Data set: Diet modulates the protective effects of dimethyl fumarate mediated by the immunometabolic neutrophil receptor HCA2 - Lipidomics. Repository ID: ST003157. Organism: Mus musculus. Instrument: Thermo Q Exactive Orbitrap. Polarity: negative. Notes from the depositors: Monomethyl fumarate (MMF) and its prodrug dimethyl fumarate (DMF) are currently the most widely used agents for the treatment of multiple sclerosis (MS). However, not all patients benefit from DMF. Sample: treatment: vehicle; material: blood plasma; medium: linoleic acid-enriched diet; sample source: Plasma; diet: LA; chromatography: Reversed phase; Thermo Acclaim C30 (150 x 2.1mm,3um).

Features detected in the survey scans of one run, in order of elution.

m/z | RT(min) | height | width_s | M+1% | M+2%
815.601 | 10.44 | 9.3e5 | 15 | - | -
773.535 | 10.44 | 7.7e5 | 15 | - | -
1671.143 | 10.44 | 7.1e5 | 11 | 82 | -
940.552 | 10.44 | 5.3e5 | 24 | 74 | -
850.559 | 10.44 | 4.6e5 | 18 | - | -
805.171 | 10.50 | 7.5e5 | 19 | 128 | -
1509.510 | 10.50 | 7.2e5 | 12 | - | -
2347.718 | 10.50 | 6.9e5 | 19 | 130 | -
1586.128 | 10.50 | 5.2e5 | 16 | - | -
2344.696 | 10.50 | 3.1e5 | 18 | - | -
2433.719 | 10.50 | 2.2e5 | 22 | - | -
698.513 | 10.57 | 1.0e6 | 12 | - | -
803.969 | 10.57 | 9.1e5 | 19 | - | -
796.547 | 10.57 | 8.7e5 | 19 | 25 | -
1609.185 | 10.57 | 7.3e5 | 22 | - | -
281.248 | 10.57 | 7.1e5 | 19 | - | -
846.587 | 10.57 | 5.3e5 | 16 | 65 | -
1554.123 | 10.57 | 5.1e5 | 15 | 117 | -
2407.734 | 10.57 | 4.8e5 | 37 | 110 | -
1602.167 | 10.57 | 4.8e5 | 19 | 103 | -
886.580 | 10.57 | 4.8e5 | 19 | - | -
1700.129 | 10.57 | 4.0e5 | 32 | 109 | 75
673.481 | 10.57 | 3.7e5 | 15 | - | -
724.530 | 10.64 | 8.1e5 | 18 | - | -
821.565 | 10.64 | 5.3e5 | 19 | - | -
773.582 | 10.64 | 3.4e5 | 14 | - | -
261.199 | 10.64 | 3.2e5 | 15 | - | -
2459.701 | 10.64 | 3.1e5 | 19 | - | -
830.527 | 10.70 | 9.2e5 | 14 | - | -
2468.744 | 10.75 | 8.9e5 | 13 | - | -
827.628 | 10.75 | 7.8e5 | 17 | 60 | -
2442.724 | 10.75 | 6.5e5 | 22 | 125 | 94
2470.747 | 10.75 | 4.6e5 | 10 | - | -
771.519 | 10.75 | 3.6e5 | 14 | - | -
853.579 | 10.75 | 1.3e5 | 17 | - | -
801.612 | 10.80 | 1.0e6 | 17 | 66 | -
854.727 | 10.80 | 4.5e5 | 14 | 45 | -
808.551 | 10.80 | 3.9e5 | 13 | 46 | -
1654.191 | 10.80 | 3.4e5 | 17 | 80 | -
1631.163 | 10.80 | 1.8e5 | 14 | - | -
782.536 | 10.80 | 1.6e5 | 14 | - | -
1690.199 | 10.87 | 9.6e5 | 14 | 86 | 56
2541.747 | 10.87 | 9.5e5 | 11 | 148 | -
767.543 | 10.87 | 6.4e5 | 21 | - | -
2517.754 | 10.87 | 6.1e5 | 14 | 139 | 100
871.577 | 10.87 | 5.4e5 | 14 | - | -
2491.740 | 10.87 | 5.4e5 | 14 | 131 | -
795.517 | 10.87 | 4.9e5 | 14 | - | -
936.598 | 10.87 | 4.6e5 | 14 | 52 | -
1611.128 | 10.87 | 3.5e5 | 14 | - | -
2545.773 | 10.87 | 3.3e5 | 14 | - | -
1678.203 | 10.87 | 3.1e5 | 14 | 158 | 108
741.592 | 10.87 | 2.3e5 | 14 | - | -
2464.763 | 10.87 | 1.9e5 | 18 | - | -
1801.162 | 10.92 | 9.2e5 | 11 | - | -
864.612 | 10.92 | 8.8e5 | 17 | 42 | -
814.597 | 10.92 | 8.6e5 | 21 | 53 | -
833.555 | 10.92 | 7.4e5 | 14 | - | -
840.611 | 10.99 | 7.4e5 | 17 | - | -
2507.740 | 10.99 | 7.2e5 | 10 | - | -
2586.737 | 10.99 | 3.5e5 | 14 | - | -
2494.751 | 11.03 | 8.2e5 | 29 | 89 | 61
1701.177 | 11.03 | 6.5e5 | 10 | - | -
2564.720 | 11.03 | 4.6e5 | 10 | - | -
2561.728 | 11.03 | 3.6e5 | 18 | - | -
976.527 | 11.09 | 8.1e5 | 29 | - | -
2526.723 | 11.09 | 3.5e5 | 22 | 218 | -
267.092 | 11.15 | 9.7e5 | 16 | - | -
266.869 | 11.15 | 8.3e5 | 13 | 68 | -
1616.408 | 11.15 | 7.8e5 | 13 | - | -
1660.211 | 11.15 | 6.4e5 | 16 | 111 | -
847.584 | 11.15 | 6.1e5 | 33 | - | -
829.940 | 11.15 | 5.9e5 | 13 | 101 | -
1606.159 | 11.15 | 5.6e5 | 23 | 104 | -
774.546 | 11.15 | 5.0e5 | 16 | - | -
404.298 | 11.15 | 4.9e5 | 13 | - | -
872.605 | 11.15 | 4.4e5 | 19 | 75 | -
404.047 | 11.15 | 4.3e5 | 13 | - | -
832.231 | 11.15 | 4.3e5 | 16 | - | -
279.233 | 11.15 | 3.8e5 | 16 | - | -
2415.777 | 11.15 | 3.6e5 | 19 | 159 | -
266.972 | 11.15 | 3.4e5 | 16 | - | -
838.557 | 11.15 | 3.2e5 | 47 | - | -
267.084 | 11.15 | 2.5e5 | 16 | - | -
266.861 | 11.15 | 2.4e5 | 13 | - | -
283.264 | 11.15 | 2.1e5 | 23 | - | -
699.496 | 11.19 | 3.7e5 | 16 | - | -
581.527 | 11.19 | 3.3e5 | 13 | - | -
274.646 | 11.19 | 1.3e5 | 13 | - | -
850.563 | 11.26 | 5.6e5 | 23 | - | -
1604.181 | 11.26 | 4.7e5 | 26 | 87 | -
1762.118 | 11.26 | 3.8e5 | 16 | - | -
1634.185 | 11.26 | 2.6e5 | 23 | - | -
852.575 | 11.26 | 2.2e5 | 54 | - | -
2391.755 | 11.26 | 1.9e5 | 19 | - | -
826.564 | 11.31 | 6.8e5 | 24 | 54 | -
758.536 | 11.31 | 5.3e5 | 17 | - | -
912.593 | 11.31 | 5.3e5 | 37 | - | -
2537.734 | 11.31 | 5.2e5 | 26 | 160 | -
862.596 | 11.31 | 3.3e5 | 13 | - | -
834.566 | 11.36 | 8.1e5 | 16 | 56 | -
2407.711 | 11.36 | 5.2e5 | 13 | 71 | -
1628.185 | 11.36 | 4.6e5 | 20 | 122 | -
1689.106 | 11.36 | 4.3e5 | 13 | 58 | -
2434.743 | 11.36 | 3.2e5 | 10 | 185 | -
2503.733 | 11.36 | 3.0e5 | 13 | - | -
782.572 | 11.36 | 3.0e5 | 16 | 66 | -
1644.960 | 11.36 | 2.8e5 | 10 | - | -
2475.694 | 11.36 | 2.0e5 | 13 | - | -
1677.151 | 11.36 | 1.0e5 | 13 | - | -
1717.144 | 11.41 | 5.1e5 | 13 | 101 | 70
902.518 | 11.41 | 4.4e5 | 13 | 44 | -
793.623 | 11.41 | 3.3e5 | 14 | - | -
1659.165 | 11.41 | 2.5e5 | 23 | - | -
910.577 | 11.41 | 2.2e5 | 13 | - | -
2605.719 | 11.41 | 2.1e5 | 20 | 158 | -
1757.088 | 11.41 | 1.6e5 | 13 | - | -
1697.179 | 11.41 | 1.3e5 | 13 | - | -
1776.148 | 11.41 | 1.3e5 | 17 | - | -
901.588 | 11.48 | 8.7e5 | 37 | 39 | -
892.608 | 11.48 | 7.9e5 | 17 | 49 | -
1820.146 | 11.48 | 6.8e5 | 27 | 96 | 57
872.563 | 11.48 | 4.0e5 | 20 | 45 | -
1888.133 | 11.48 | 3.7e5 | 14 | 98 | 54
815.633 | 11.48 | 3.1e5 | 14 | - | -
921.633 | 11.48 | 2.4e5 | 14 | - | -
1639.239 | 11.48 | 2.0e5 | 14 | - | -
980.585 | 11.48 | 2.0e5 | 14 | - | -
915.572 | 11.48 | 1.4e5 | 14 | - | -
942.608 | 11.48 | 1.4e5 | 20 | - | -
2673.714 | 11.48 | 1.2e5 | 14 | 123 | -
1744.144 | 11.48 | 1.1e5 | 13 | - | -
1028.538 | 11.48 | 9.7e4 | 14 | - | -
1102.543 | 11.53 | 6.9e5 | 14 | 57 | -
361.164 | 11.53 | 5.0e5 | 89 | - | -
789.615 | 11.53 | 4.9e5 | 13 | - | -
1957.122 | 11.53 | 1.8e5 | 14 | - | -
1726.140 | 11.53 | 1.4e5 | 14 | 113 | -
1769.149 | 11.53 | 9.5e4 | 14 | - | -
839.566 | 11.53 | 8.0e4 | 14 | - | -
762.567 | 11.58 | 6.9e5 | 17 | 45 | -
792.579 | 11.58 | 5.2e5 | 13 | 51 | -
878.516 | 11.58 | 3.8e5 | 14 | - | -
1606.186 | 11.58 | 1.2e5 | 21 | - | -
1528.132 | 11.64 | 6.9e5 | 10 | 90 | -
1784.204 | 11.64 | 6.0e5 | 15 | 103 | 67
1778.175 | 11.64 | 3.4e5 | 47 | - | -
1652.219 | 11.64 | 2.7e5 | 15 | 75 | -
1646.127 | 11.64 | 2.7e5 | 21 | - | -
2546.787 | 11.64 | 2.6e5 | 18 | - | -
780.592 | 11.64 | 2.5e5 | 17 | - | -
1853.192 | 11.64 | 2.5e5 | 15 | - | -
962.608 | 11.64 | 2.3e5 | 15 | - | -
1626.207 | 11.64 | 2.1e5 | 28 | 97 | -
754.576 | 11.64 | 2.0e5 | 14 | - | -
1722.189 | 11.64 | 1.7e5 | 18 | 117 | 98
1691.116 | 11.64 | 1.7e5 | 23 | - | -
2589.766 | 11.64 | 1.6e5 | 24 | 122 | -
760.549 | 11.64 | 1.2e5 | 21 | - | -
2503.812 | 11.70 | 9.3e5 | 18 | 152 | -
894.623 | 11.70 | 8.7e5 | 18 | 56 | 21
1710.188 | 11.70 | 7.6e5 | 30 | 101 | 52
1654.206 | 11.70 | 6.0e5 | 11 | 104 | 93
2528.818 | 11.70 | 5.9e5 | 11 | - | -
2571.801 | 11.70 | 5.6e5 | 14 | 124 | -
1828.189 | 11.70 | 5.6e5 | 24 | 111 | 66
1622.133 | 11.70 | 4.9e5 | 15 | 92 | 51
2453.799 | 11.70 | 3.8e5 | 18 | 114 | 104
870.579 | 11.70 | 3.1e5 | 18 | 79 | -
2598.798 | 11.70 | 2.4e5 | 11 | - | -
2595.796 | 11.70 | 2.3e5 | 14 | 152 | -
1682.224 | 11.70 | 2.3e5 | 26 | 57 | -
1677.229 | 11.70 | 2.2e5 | 14 | - | -
728.562 | 11.70 | 1.7e5 | 25 | - | -
2536.791 | 11.70 | 1.4e5 | 14 | 85 | 58
897.599 | 11.70 | 1.3e5 | 18 | - | -
1707.232 | 11.70 | 1.2e5 | 25 | - | -
1600.192 | 11.70 | 1.2e5 | 18 | 114 | -
900.635 | 11.76 | 9.4e5 | 27 | 68 | 18
846.580 | 11.76 | 7.6e5 | 26 | - | -
2547.795 | 11.76 | 6.8e5 | 21 | 109 | 93
724.530 | 11.76 | 6.0e5 | 18 | - | -
886.580 | 11.76 | 5.2e5 | 30 | - | -
1472.884 | 11.76 | 4.7e5 | 14 | 71 | -
1698.188 | 11.76 | 3.8e5 | 24 | 107 | 73
938.612 | 11.76 | 3.7e5 | 33 | 63 | -
848.581 | 11.76 | 3.2e5 | 30 | - | -
2639.785 | 11.76 | 2.8e5 | 21 | 125 | -
2441.796 | 11.76 | 2.5e5 | 14 | 127 | 100
2510.788 | 11.76 | 2.3e5 | 24 | 78 | -
2521.786 | 11.76 | 2.2e5 | 24 | 124 | -
797.532 | 11.76 | 2.1e5 | 14 | - | -
1896.176 | 11.76 | 2.1e5 | 27 | 120 | 88
1660.190 | 11.76 | 1.9e5 | 23 | - | -
2469.795 | 11.76 | 1.8e5 | 17 | - | -
800.562 | 11.76 | 1.8e5 | 14 | - | -
2524.784 | 11.76 | 1.6e5 | 26 | 62 | -
1026.536 | 11.76 | 1.3e5 | 21 | - | -
2707.757 | 11.76 | 1.1e5 | 24 | 177 | -
2563.779 | 11.76 | 1.0e5 | 20 | - | -
